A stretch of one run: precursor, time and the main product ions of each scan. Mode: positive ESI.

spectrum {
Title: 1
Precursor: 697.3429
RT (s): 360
                 mz  Relative intensity
            697.340                 999
            437.190                 288
            276.127                 128
            277.137                 120
            149.132                 118
            439.207                 118
            165.062                 115
            308.157                 115
            435.824                 115
            438.183                 113
            174.130                 110
            465.480                 110
            194.765                 108
            279.161                 108
            564.214                 108
            573.718                 105
            163.066                 103
            267.087                 103
            453.156                 103
            255.137                 100
            685.874                 100
            446.896                  95
}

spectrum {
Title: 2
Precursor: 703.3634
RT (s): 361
                 mz  Relative intensity
            437.194                 999
            700.365                 536
            438.196                 237
            453.166                 192
            699.359                 168
            701.386                 147
            481.950                 145
            631.930                 145
            392.921                 134
            291.129                 121
            439.155                 113
            653.261                 110
            377.148                 108
            408.981                 108
            416.876                 103
            701.356                 100
            291.156                  97
            531.991                  97
            267.204                  95
            441.201                  95
            562.645                  95
            598.800                  95
}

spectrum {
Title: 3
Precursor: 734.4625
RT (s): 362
                 mz  Relative intensity
            437.191                 999
            438.196                 180
            591.391                 108
            321.207                 102
            442.833                 102
            465.257                 102
            438.529                  93
            453.161                  89
            490.120                  89
            323.138                  83
            490.852                  83
            632.776                  83
            279.118                  81
            137.028                  77
            324.155                  77
            306.925                  73
            439.238                  70
            374.725                  68
            407.112                  68
            440.666                  68
            670.950                  68
            222.070                  66
}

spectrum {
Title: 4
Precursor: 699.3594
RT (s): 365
                 mz  Relative intensity
            699.353                 999
            437.194                 831
            119.089                 220
            163.109                 156
            280.258                 152
            422.806                 106
            695.347                 106
            449.488                 104
            215.181                 102
            239.064                 102
            401.202                 102
            384.430                 100
            534.556                 100
            586.999                 100
            177.098                  97
            563.727                  97
            506.393                  95
            288.926                  88
            179.215                  86
            556.773                  86
            588.181                  86
            279.002                  84
}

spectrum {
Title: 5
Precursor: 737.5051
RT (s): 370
                 mz  Relative intensity
            437.194                 999
            737.498                 870
            573.851                 426
            275.126                 416
            194.099                 407
            355.228                 389
            440.983                 370
            236.174                 361
            321.205                 361
            439.184                 351
            438.196                 342
            700.078                 342
            302.928                 333
            443.268                 333
            453.208                 333
            389.167                 314
            212.092                 296
            666.858                 296
            553.257                 287
            732.866                 268
            203.051                 259
            415.179                 250
}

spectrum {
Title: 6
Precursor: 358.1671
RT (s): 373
                 mz  Relative intensity
            277.139                 999
            293.053                 974
            219.053                 842
            279.142                 726
            196.111                 719
            311.065                 537
            356.291                 512
            131.008                 487
            195.043                 487
            140.988                 446
            123.123                 438
            228.056                 429
            268.126                 421
            349.162                 421
            147.030                 413
            223.131                 413
            149.017                 405
            163.150                 405
            250.914                 405
            173.136                 396
            200.048                 396
            156.037                 388
}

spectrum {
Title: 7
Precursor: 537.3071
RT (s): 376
                 mz  Relative intensity
            537.302                 999
            535.282                 318
            335.071                 283
            353.718                 239
            424.489                 230
            484.663                 221
            256.178                 217
            535.320                 212
            191.067                 208
            311.264                 208
            315.068                 208
            259.091                 190
            433.928                 186
            104.109                 181
            166.079                 181
            189.124                 181
            319.119                 181
            343.141                 177
            401.254                 177
            524.777                 177
            402.315                 172
            428.291                 172
}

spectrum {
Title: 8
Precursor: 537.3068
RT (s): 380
                 mz  Relative intensity
            537.300                 999
            535.282                 323
            345.831                 206
            115.085                 200
            263.076                 200
            498.519                 184
            480.496                 171
            535.371                 168
            352.839                 165
            424.485                 165
            160.976                 159
            134.990                 155
            490.812                 155
            250.180                 152
            104.108                 146
            241.149                 143
            476.247                 143
            277.952                 140
            360.156                 140
            389.257                 140
            522.486                 136
            250.126                 133
}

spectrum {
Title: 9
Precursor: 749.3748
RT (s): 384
                 mz  Relative intensity
            360.877                 999
            218.935                 925
            219.135                 796
            411.259                 796
            657.710                 759
            715.982                 759
            417.990                 740
            438.146                 721
            697.816                 721
            711.908                 703
            611.230                 666
            311.229                 647
            383.159                 647
            441.305                 647
            475.214                 647
            138.908                 629
            634.961                 629
            726.785                 629
            514.880                 611
            585.520                 611
            389.269                 574
            448.290                 555
}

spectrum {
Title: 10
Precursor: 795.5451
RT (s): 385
                 mz  Relative intensity
            795.537                 999
            165.134                 372
            597.875                 365
            610.457                 365
            619.351                 331
            623.007                 324
            259.213                 296
            389.131                 289
            749.387                 289
            587.897                 282
            407.179                 255
            564.824                 255
            588.196                 255
            725.713                 255
            641.372                 241
            588.727                 234
            751.017                 234
            185.070                 227
            438.204                 227
            708.010                 227
            792.095                 227
            432.863                 220
}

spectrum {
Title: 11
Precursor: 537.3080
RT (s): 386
                 mz  Relative intensity
            537.301                 999
            415.881                 201
            323.865                 191
            394.169                 191
            395.486                 187
            241.127                 177
            335.111                 163
            267.000                 160
            242.282                 156
            347.146                 156
            313.138                 153
            477.308                 149
            399.188                 146
            134.993                 142
            293.041                 142
            293.167                 142
            438.746                 142
            334.172                 139
            354.876                 139
            452.264                 139
            502.343                 135
            535.265                 132
}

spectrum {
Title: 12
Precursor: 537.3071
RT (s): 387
                 mz  Relative intensity
            537.305                 999
            535.290                 481
            285.237                 308
            191.105                 297
            289.153                 297
            347.680                 292
            447.507                 281
            448.817                 259
            242.286                 254
            307.235                 254
            324.191                 248
            442.485                 243
            171.014                 238
            296.159                 232
            335.224                 232
            311.194                 221
            169.104                 211
            383.802                 211
            478.909                 211
            406.069                 205
             97.014                 194
            318.841                 194
}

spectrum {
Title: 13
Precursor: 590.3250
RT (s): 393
                 mz  Relative intensity
            531.254                 999
            588.327                 741
            587.321                 578
            532.258                 515
            184.074                 445
            304.197                 445
            446.367                 406
            105.120                 398
            321.220                 398
            318.177                 382
            104.112                 375
            357.140                 351
            289.158                 328
            224.879                 320
            325.168                 320
            487.225                 320
            318.966                 304
            322.241                 304
            323.246                 297
            137.061                 289
            229.041                 289
            331.260                 289
}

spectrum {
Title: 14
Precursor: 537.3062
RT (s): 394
                 mz  Relative intensity
            537.303                 999
             98.985                  88
            104.108                  62
            530.620                  46
            509.295                  43
            302.080                  42
            274.090                  39
            354.887                  39
            358.364                  39
             95.005                  38
            143.093                  37
            155.045                  37
            319.162                  37
            121.111                  36
            266.977                  36
            208.956                  36
            391.983                  35
            429.326                  35
            505.324                  35
            289.154                  34
            442.825                  34
            454.948                  34
}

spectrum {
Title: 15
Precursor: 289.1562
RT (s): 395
                 mz  Relative intensity
            241.090                 999
            210.969                 752
            136.934                 645
            226.952                 645
            177.032                 591
            120.964                 559
            121.073                 537
            143.020                 516
            139.007                 505
            184.070                 505
            114.925                 494
            127.025                 473
            201.119                 473
            117.075                 451
            227.919                 440
            118.919                 430
            133.103                 430
            161.044                 430
            242.065                 430
            124.997                 419
            181.034                 419
            237.105                 419
}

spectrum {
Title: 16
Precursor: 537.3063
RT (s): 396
                 mz  Relative intensity
            537.304                 999
            534.358                 146
             98.989                 130
            406.996                 127
            439.159                 125
            151.041                 122
            479.986                 122
            277.143                 119
            353.153                 117
            396.968                 117
            305.149                 114
            252.126                 111
            307.183                 111
            312.255                 111
            430.130                 111
            535.299                 111
            270.317                 109
            118.124                 106
            290.047                 106
            405.235                 106
            120.964                 103
            269.209                 103
}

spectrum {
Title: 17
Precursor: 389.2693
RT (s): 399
                 mz  Relative intensity
            149.026                 999
            135.111                 362
             95.083                 355
            318.138                 348
            223.107                 326
            233.107                 319
            305.209                 319
            372.809                 319
            217.154                 304
            167.037                 297
            171.125                 297
            218.094                 297
            245.097                 297
            326.277                 290
            241.066                 282
            216.105                 275
            261.101                 261
            298.105                 261
            156.082                 253
            191.072                 253
            346.887                 253
            269.245                 246
}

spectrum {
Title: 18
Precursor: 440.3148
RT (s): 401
                 mz  Relative intensity
            266.279                 999
            305.821                 349
            109.067                 343
            301.237                 301
            135.125                 295
            137.133                 295
            267.293                 271
            415.293                 271
            266.184                 253
            254.959                 247
            112.120                 241
            182.077                 241
            144.028                 235
            165.052                 235
            184.081                 235
            291.893                 235
            320.154                 235
            401.095                 229
            174.167                 217
            403.250                 217
            189.056                 211
            284.299                 211
}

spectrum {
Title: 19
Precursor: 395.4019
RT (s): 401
                 mz  Relative intensity
            140.142                 999
            285.906                 279
            126.964                 209
            180.149                 209
            249.111                 209
            327.205                 209
            159.030                 201
            299.853                 196
            303.195                 196
            101.024                 192
            119.084                 192
            207.107                 192
            329.831                 183
            205.118                 175
            280.160                 175
            151.144                 170
            177.095                 166
            251.112                 166
            107.088                 161
            305.208                 161
            281.094                 157
            171.121                 153
}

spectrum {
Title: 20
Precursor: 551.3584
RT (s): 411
                 mz  Relative intensity
            551.356                 999
            549.357                 151
            222.026                 135
            294.118                 121
            246.154                 118
            325.166                 114
            423.207                 109
            435.230                 109
            257.307                 104
            270.056                 104
            521.199                 102
            532.327                 102
            241.010                  97
            254.041                  97
            290.104                  97
            296.872                  97
            521.286                  97
            124.998                  95
            185.073                  95
            243.116                  95
            309.245                  95
            311.144                  95
}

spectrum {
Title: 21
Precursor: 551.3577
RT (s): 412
                 mz  Relative intensity
            551.357                 999
            184.073                 285
            549.375                 140
            185.076                 131
            429.321                 129
            207.998                 124
            306.974                 113
            354.388                 110
            222.994                 108
            437.114                 108
            119.963                 106
            192.042                 106
            312.125                 106
            500.770                 103
            239.083                 101
            193.086                  99
            104.108                  96
            338.878                  96
            535.316                  94
            117.955                  92
            482.365                  92
            494.448                  92
}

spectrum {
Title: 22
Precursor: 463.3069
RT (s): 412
                 mz  Relative intensity
            463.301                 999
            168.078                 169
            150.070                 140
            461.267                 129
            368.945                 123
            419.183                 120
            461.339                 107
            145.979                  90
            183.970                  88
            362.225                  88
            448.369                  88
            302.893                  86
            187.134                  83
            247.132                  81
            275.159                  81
            147.042                  79
            279.122                  79
            337.150                  79
            294.224                  77
            437.188                  77
            421.182                  75
            213.076                  74
}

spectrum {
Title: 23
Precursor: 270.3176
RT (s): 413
                 mz  Relative intensity
            171.103                 999
            270.319                 563
            108.089                 454
            124.041                 409
            137.112                 409
            185.100                 409
            268.167                 400
            196.112                 381
            191.036                 372
            104.106                 363
            112.989                 363
            180.953                 363
            136.930                 354
            216.137                 336
            254.152                 327
             50.043                 318
            163.020                 309
            183.072                 309
            107.088                 300
            117.071                 291
            159.082                 291
             89.892                 281
}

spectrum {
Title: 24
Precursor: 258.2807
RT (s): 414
                 mz  Relative intensity
            199.923                 999
            118.089                 964
            180.965                 964
            107.049                 841
            163.010                 806
            182.098                 789
            157.103                 771
             97.100                 736
            118.922                 736
            184.072                 701
            136.921                 666
            184.951                 666
             91.055                 631
            211.058                 631
            137.973                 614
            194.926                 596
            149.939                 561
            166.063                 561
            160.116                 543
            191.039                 543
            154.980                 526
            178.938                 508
}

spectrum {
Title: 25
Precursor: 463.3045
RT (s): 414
                 mz  Relative intensity
            463.303                 999
            150.065                 217
            168.077                 206
            448.357                 159
            419.168                 155
            191.144                 106
            225.178                 102
            461.273                  98
            235.007                  96
            356.861                  96
            161.093                  94
            298.005                  90
            451.189                  90
            230.117                  86
            107.967                  84
            243.128                  84
            239.122                  82
            132.979                  80
            191.014                  80
            365.143                  80
            277.143                  78
            247.066                  76
}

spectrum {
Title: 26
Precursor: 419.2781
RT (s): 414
                 mz  Relative intensity
            419.276                 999
            321.144                 292
            221.054                 251
            160.996                 217
            155.071                 168
            202.938                 143
            302.059                 143
            141.086                 136
            293.903                 133
            322.165                 133
            373.120                 133
            192.105                 127
            288.865                 127
            139.004                 124
            313.751                 124
            331.209                 124
            299.195                 118
            361.266                 118
            375.202                 118
            146.982                 115
            311.246                 115
            197.050                 112
}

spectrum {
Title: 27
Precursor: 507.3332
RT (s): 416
                 mz  Relative intensity
            507.328                 999
            130.121                 140
            104.109                 125
            505.327                 108
            445.268                 100
            184.074                  96
            131.127                  82
            293.245                  80
            429.257                  79
            123.119                  77
            119.084                  73
            398.321                  70
            207.136                  68
            210.087                  68
            169.085                  66
            279.081                  66
            369.224                  65
            402.251                  65
            105.112                  63
            125.054                  63
            257.306                  63
            232.090                  62
}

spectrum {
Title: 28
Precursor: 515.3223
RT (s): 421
                 mz  Relative intensity
            515.318                 999
            457.278                 322
            291.231                 318
            311.935                 204
            327.078                 184
            447.873                 184
            271.316                 179
            297.112                 179
            343.226                 179
            125.056                 175
            256.904                 175
            400.126                 175
            143.067                 171
            389.218                 171
            269.140                 167
            169.106                 163
            458.261                 163
            459.309                 163
            512.277                 159
            328.978                 151
            466.206                 151
            214.922                 147
}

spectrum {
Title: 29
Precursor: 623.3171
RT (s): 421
                 mz  Relative intensity
            623.321                 999
            283.018                 776
            341.308                 694
            621.419                 685
            159.120                 454
            288.942                 446
            333.273                 438
            409.936                 421
            362.266                 405
            606.549                 405
            293.204                 363
            461.262                 355
            226.955                 347
            320.257                 339
            511.804                 339
            176.989                 330
            319.184                 322
            179.103                 314
            409.315                 314
            572.198                 314
            619.385                 314
            196.985                 297
}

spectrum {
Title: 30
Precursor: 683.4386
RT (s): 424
                 mz  Relative intensity
            683.433                 999
            291.119                 442
            355.067                 364
            548.739                 321
            137.056                 314
            370.158                 314
            473.129                 314
            349.155                 300
            223.764                 293
            509.021                 293
            380.247                 285
            569.108                 285
            117.088                 278
            335.231                 278
            289.139                 271
            680.444                 271
            474.767                 264
            639.279                 264
            419.162                 257
            679.465                 257
            681.389                 257
            222.159                 250
}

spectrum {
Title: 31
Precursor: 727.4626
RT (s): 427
                 mz  Relative intensity
            727.459                 999
            419.193                 483
            354.164                 365
            135.007                 281
            504.943                 258
            450.254                 247
            715.806                 247
            333.201                 241
            457.153                 241
            316.879                 236
            453.086                 236
            335.145                 230
            438.179                 230
            277.183                 225
            492.136                 225
            158.969                 219
            335.117                 219
            420.188                 219
            650.081                 219
            463.306                 208
            540.342                 208
            126.051                 202
}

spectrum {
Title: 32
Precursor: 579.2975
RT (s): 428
                 mz  Relative intensity
            301.141                 999
            302.142                 359
            155.010                 103
            303.149                  95
            184.097                  78
            446.450                  75
            133.087                  73
            475.245                  72
            237.108                  69
            342.382                  69
            488.957                  68
            340.154                  65
            149.134                  62
            320.143                  62
            508.276                  62
            245.079                  61
            391.211                  61
            107.084                  59
            270.318                  59
            337.107                  59
            148.122                  58
            366.144                  57
}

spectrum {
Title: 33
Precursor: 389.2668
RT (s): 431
                 mz  Relative intensity
            387.262                 999
            136.931                 882
            345.183                 849
            149.023                 833
            300.136                 799
            331.151                 783
            150.027                 766
            236.009                 683
            222.967                 666
            282.895                 666
            121.104                 649
            216.126                 649
            139.006                 616
            212.069                 616
            336.873                 616
            112.014                 600
            177.026                 600
            265.159                 600
            277.107                 600
            353.022                 600
            145.100                 583
            330.243                 583
}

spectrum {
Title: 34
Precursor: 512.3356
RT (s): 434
                 mz  Relative intensity
             98.985                 999
            155.011                 591
            449.242                 438
            167.980                 372
            451.247                 301
            243.035                 285
            357.095                 285
            155.186                 280
            350.324                 270
            258.280                 260
            177.127                 255
            312.153                 255
            463.293                 250
            368.425                 240
            106.050                 229
            270.972                 229
            338.321                 229
            124.936                 219
            133.087                 219
            158.967                 214
            185.992                 214
            325.227                 214
}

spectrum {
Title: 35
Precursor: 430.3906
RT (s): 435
                 mz  Relative intensity
            311.296                 999
            312.297                 283
            132.104                 101
            226.955                  99
            261.152                  97
            371.227                  97
            277.130                  94
            371.189                  94
            278.132                  86
            127.077                  85
            301.078                  85
            126.035                  81
            153.053                  81
            325.360                  81
            124.017                  79
            124.081                  79
            211.056                  74
            335.086                  74
            158.959                  70
            219.173                  70
            255.185                  68
            324.324                  68
}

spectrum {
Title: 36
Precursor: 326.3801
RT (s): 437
                 mz  Relative intensity
            119.088                 999
            114.071                 586
            206.884                 513
            287.335                 495
            123.114                 477
            211.059                 467
            187.943                 458
            258.150                 440
            267.169                 431
             98.972                 385
            279.205                 385
            211.979                 367
            261.229                 358
            147.085                 348
            204.888                 348
            109.099                 339
            115.077                 339
            301.969                 330
            136.933                 321
            177.166                 312
            197.984                 312
            145.105                 302
}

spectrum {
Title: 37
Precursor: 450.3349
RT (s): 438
                 mz  Relative intensity
            432.326                 999
            447.306                 276
            434.334                 256
            448.292                 212
            387.234                 205
            171.108                 178
            154.938                 175
            358.291                 172
            138.126                 168
            111.121                 165
            184.116                 165
            277.173                 161
            200.927                 155
            385.192                 155
            135.025                 148
            409.235                 145
            346.275                 141
            279.155                 138
            347.257                 138
            255.150                 135
            332.188                 135
            343.248                 135
}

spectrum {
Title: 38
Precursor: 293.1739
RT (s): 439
                 mz  Relative intensity
            118.922                 999
            136.933                 999
            154.941                 825
            206.981                 396
            175.957                 342
            204.982                 322
            104.997                 315
            118.938                 309
            174.946                 309
            198.967                 302
            216.987                 302
            102.089                 295
            212.989                 288
            162.946                 282
            164.921                 282
            176.968                 282
            122.096                 275
            137.936                 275
            140.112                 275
            177.090                 268
            192.959                 268
            206.933                 268
}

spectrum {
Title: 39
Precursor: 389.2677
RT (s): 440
                 mz  Relative intensity
            149.027                 999
            277.140                 552
            349.270                 552
            244.088                 541
            332.184                 517
            292.679                 505
            336.895                 505
            179.145                 470
            282.898                 470
            208.134                 458
            171.994                 435
            140.097                 423
            287.166                 423
            205.116                 411
            347.253                 411
            387.239                 411
            297.102                 400
            303.181                 400
            282.865                 388
            283.327                 388
            345.190                 388
             71.938                 376
}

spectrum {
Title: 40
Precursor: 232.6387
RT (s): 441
                 mz  Relative intensity
            179.145                 999
            193.099                 927
            221.127                 765
            223.101                 639
            137.101                 522
            160.136                 468
            175.089                 459
            213.163                 441
            182.099                 423
            112.992                 414
            212.121                 414
            106.991                 396
            163.124                 378
            191.937                 369
            193.155                 369
            173.139                 360
            187.226                 360
            228.096                 360
            210.094                 351
            220.123                 351
            123.077                 342
            195.066                 342
}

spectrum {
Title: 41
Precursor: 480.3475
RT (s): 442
                 mz  Relative intensity
            308.332                 999
            309.329                 828
            326.337                 528
            477.325                 362
            167.106                 336
            478.321                 310
            162.941                 290
            101.026                 274
            127.112                 274
            361.146                 264
            111.142                 259
            139.046                 259
            362.258                 254
            237.112                 238
            327.381                 228
            123.092                 223
            232.023                 223
            308.377                 223
            406.301                 217
            373.008                 212
            188.927                 207
            351.188                 207
}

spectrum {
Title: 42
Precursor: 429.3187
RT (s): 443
                 mz  Relative intensity
            429.317                 999
            233.010                 193
            118.932                 178
            184.072                 169
            228.884                 150
            175.109                 144
            305.201                 138
            392.424                 135
            204.031                 132
            369.193                 132
            311.292                 129
            219.179                 126
            119.080                 123
            127.126                 123
            288.861                 123
            389.249                 123
            265.142                 120
            337.374                 120
            411.448                 120
            121.102                 117
            340.209                 117
            393.426                 114
}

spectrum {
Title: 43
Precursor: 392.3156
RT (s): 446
                 mz  Relative intensity
            149.023                 999
            276.192                 621
            123.081                 504
            277.205                 486
            262.172                 441
            184.118                 432
            149.049                 405
            193.105                 405
            249.104                 405
            345.231                 405
            228.090                 396
            135.127                 387
            254.146                 378
            295.205                 378
            347.175                 378
            219.082                 369
            236.159                 369
            390.302                 369
            121.062                 360
            298.861                 351
            166.081                 342
            250.101                 333
}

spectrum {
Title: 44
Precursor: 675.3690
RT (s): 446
                 mz  Relative intensity
            349.178                 999
            350.178                 361
            403.282                 186
            349.218                 146
            227.078                 137
            298.362                 137
            293.207                 135
            353.299                 135
            104.104                 129
            646.250                 129
            537.367                 120
            372.263                 117
            123.077                 115
            137.101                 115
            420.109                 115
            305.170                 109
            530.734                 109
            275.122                 106
            294.186                 106
            560.777                 106
            333.237                 103
            407.269                 103
}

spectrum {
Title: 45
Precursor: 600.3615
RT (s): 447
                 mz  Relative intensity
            473.298                 999
            104.107                 369
            349.186                 207
            533.384                 198
            311.218                 186
            475.301                 171
            198.077                 168
            273.975                 162
            418.409                 156
            374.313                 153
            466.998                 147
            199.148                 144
            317.202                 141
            132.991                 138
            492.383                 138
            274.024                 132
            597.388                 129
            151.080                 123
            201.102                 123
            377.260                 123
            474.307                 123
            579.247                 123
}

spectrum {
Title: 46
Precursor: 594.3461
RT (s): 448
                 mz  Relative intensity
            309.205                 999
            104.108                 370
            535.271                 238
            313.096                 219
            162.946                 204
            310.210                 200
            218.963                 192
            489.267                 189
            359.189                 185
            371.265                 185
            418.914                 181
            135.118                 177
            245.103                 177
            353.224                 177
            298.710                 170
            372.167                 170
            164.064                 166
            267.130                 162
            310.244                 162
            111.003                 158
            279.122                 158
            365.159                 158
}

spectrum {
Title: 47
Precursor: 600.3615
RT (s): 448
                 mz  Relative intensity
            532.367                 999
            474.304                 817
            473.303                 761
            533.371                 619
            137.136                 460
            181.128                 428
            222.136                 396
            361.263                 373
            116.946                 357
            121.111                 357
            262.179                 357
            480.810                 357
            293.102                 349
            493.236                 341
            181.079                 333
            193.083                 333
            379.316                 333
            495.298                 333
            534.372                 333
            544.477                 333
            164.926                 325
            221.143                 325
}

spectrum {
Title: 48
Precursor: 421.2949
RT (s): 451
                 mz  Relative intensity
            403.280                 999
            119.089                 714
            404.290                 642
            147.119                 484
            137.098                 476
            316.390                 452
            111.005                 444
            242.133                 420
            264.275                 420
            193.080                 412
            309.125                 396
            181.085                 389
            419.267                 380
            356.249                 365
            298.187                 357
            338.838                 349
            284.179                 341
            321.238                 341
            241.090                 325
            259.126                 325
            123.041                 317
            333.804                 317
}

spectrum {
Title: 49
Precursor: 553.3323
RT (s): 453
                 mz  Relative intensity
            551.370                 999
            169.101                 928
            553.337                 846
            157.101                 764
            236.939                 764
            551.251                 729
            550.386                 694
            205.047                 670
             89.015                 588
            282.139                 588
            121.062                 576
            180.098                 576
            512.282                 576
            171.118                 564
            250.172                 564
            308.126                 564
            330.931                 564
            259.130                 552
            183.061                 529
            226.949                 529
            278.165                 529
            435.174                 529
}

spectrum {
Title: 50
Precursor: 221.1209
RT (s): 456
                 mz  Relative intensity
            131.003                 999
             98.976                 660
            195.104                 503
            164.926                 471
            100.114                 438
            112.947                 429
            213.070                 405
             95.048                 396
             92.893                 388
            142.048                 388
            134.951                 380
            135.025                 380
            138.969                 380
            135.113                 347
            157.018                 322
             67.026                 314
            130.069                 314
            164.983                 314
            209.088                 314
            160.991                 305
            176.989                 305
             96.990                 281
}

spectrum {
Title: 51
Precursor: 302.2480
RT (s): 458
                 mz  Relative intensity
            154.948                 999
            186.943                 980
            163.924                 942
            204.125                 923
            134.099                 886
            162.947                 848
            246.179                 848
            204.182                 811
            161.135                 792
             92.055                 773
            143.086                 773
             93.069                 735
            123.121                 735
            149.132                 735
            171.118                 735
            185.130                 679
            291.153                 679
             49.054                 641
            181.935                 641
            112.994                 622
            127.012                 622
            123.088                 584
}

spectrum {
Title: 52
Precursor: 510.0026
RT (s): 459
                 mz  Relative intensity
            104.106                 999
            508.332                 510
            111.123                 434
            104.123                 393
            319.201                 379
            377.218                 331
            456.073                 331
            125.132                 317
            296.965                 310
            443.252                 310
            123.041                 303
            139.079                 303
            235.129                 303
            249.192                 289
            371.945                 289
            507.351                 289
            318.664                 282
            321.209                 276
            344.267                 276
            186.017                 269
            302.883                 269
            472.308                 269
}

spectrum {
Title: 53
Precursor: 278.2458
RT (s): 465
                 mz  Relative intensity
            149.024                 999
            181.079                 395
            209.134                 395
            142.086                 370
            182.781                 370
            107.085                 346
            173.131                 330
            184.070                 330
            118.077                 322
            151.026                 322
            150.086                 314
            161.011                 314
            181.104                 314
            204.176                 314
            182.101                 282
            141.070                 274
            180.959                 274
            103.053                 266
            242.111                 266
            225.133                 258
            117.067                 250
            135.125                 250
}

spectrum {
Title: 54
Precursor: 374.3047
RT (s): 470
                 mz  Relative intensity
            179.145                 999
            234.020                 842
            321.244                 700
            260.914                 685
            332.184                 628
            335.255                 614
            338.208                 614
            205.124                 600
            317.174                 600
            341.120                 600
            121.106                 585
            133.101                 585
            169.054                 585
            185.133                 571
            205.090                 571
            253.176                 571
            347.079                 571
            349.151                 571
            363.108                 571
            123.080                 557
            257.089                 557
            267.100                 557
}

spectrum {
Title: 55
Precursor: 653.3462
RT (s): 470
                 mz  Relative intensity
            653.346                 999
            635.335                 409
            651.254                 358
            575.301                 307
            557.290                 256
            593.317                 236
            320.165                 208
            187.071                 201
            576.319                 201
            139.077                 197
            200.160                 197
            283.012                 197
            345.235                 197
            435.272                 193
            335.089                 189
            591.346                 185
            431.216                 181
            378.878                 177
            412.212                 177
            157.100                 173
            397.253                 173
            455.219                 173
}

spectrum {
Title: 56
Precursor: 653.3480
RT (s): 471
                 mz  Relative intensity
            653.342                 999
            575.310                 274
            576.311                 250
            374.304                 176
            636.352                 164
            595.327                 145
            593.326                 140
            344.662                 132
            329.202                 125
            303.153                 122
            423.112                 122
            107.092                 118
            301.119                 118
            453.832                 118
            532.315                 115
            123.083                 113
            325.181                 113
            521.253                 113
            650.456                 113
            651.441                 110
            533.406                 108
            297.167                 105
}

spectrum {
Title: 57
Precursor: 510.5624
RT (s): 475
                 mz  Relative intensity
            510.560                 999
            493.329                 178
            508.408                 178
            476.399                 175
             98.982                 169
            249.220                 169
            286.309                 165
             99.117                 156
            255.140                 152
            355.127                 149
            397.257                 149
            255.291                 146
            491.138                 146
            104.108                 143
            253.149                 143
            441.280                 143
            119.080                 140
            175.117                 140
            433.737                 140
            508.322                 140
             96.104                 136
            209.129                 136
}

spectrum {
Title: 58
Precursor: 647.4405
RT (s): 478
                 mz  Relative intensity
            343.194                 999
            344.198                 309
            292.145                 200
            337.238                 190
            149.134                 187
            331.224                 173
            288.151                 166
            179.063                 163
            645.436                 163
            254.168                 160
            296.218                 160
            612.406                 160
            349.210                 156
            231.101                 153
            325.156                 150
            565.155                 150
            376.252                 146
            504.764                 146
            531.225                 146
            123.123                 143
            645.377                 143
            389.324                 139
}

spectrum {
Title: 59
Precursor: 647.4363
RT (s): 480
                 mz  Relative intensity
            343.194                 999
            361.209                 759
            167.119                 420
            349.217                 380
            275.083                 360
            408.965                 360
            289.244                 340
            374.218                 340
            365.149                 306
            121.091                 300
            156.094                 293
            363.278                 293
            374.310                 293
            403.270                 293
            201.127                 286
            327.208                 286
            347.235                 286
            645.500                 286
            266.143                 280
            305.111                 280
            317.283                 273
            346.230                 273
}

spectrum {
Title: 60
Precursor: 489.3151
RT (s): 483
                 mz  Relative intensity
            489.316                 999
            163.114                 471
            150.092                 378
            235.157                 371
            301.126                 371
            238.127                 350
            109.101                 335
            471.322                 335
            212.101                 321
            315.145                 321
            391.105                 314
            195.141                 307
            233.147                 307
            255.070                 307
            487.308                 307
            361.236                 285
            371.330                 285
            405.339                 285
            445.206                 285
            305.142                 278
            359.197                 278
            487.354                 278
}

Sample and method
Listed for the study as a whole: Acropora, Porites
Mass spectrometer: maXis
Method: maXis qTOF positive mode
Transect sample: B
Setting: Flint island
Material: coral or algae tissue disc
Extract: 70% methanol
Study: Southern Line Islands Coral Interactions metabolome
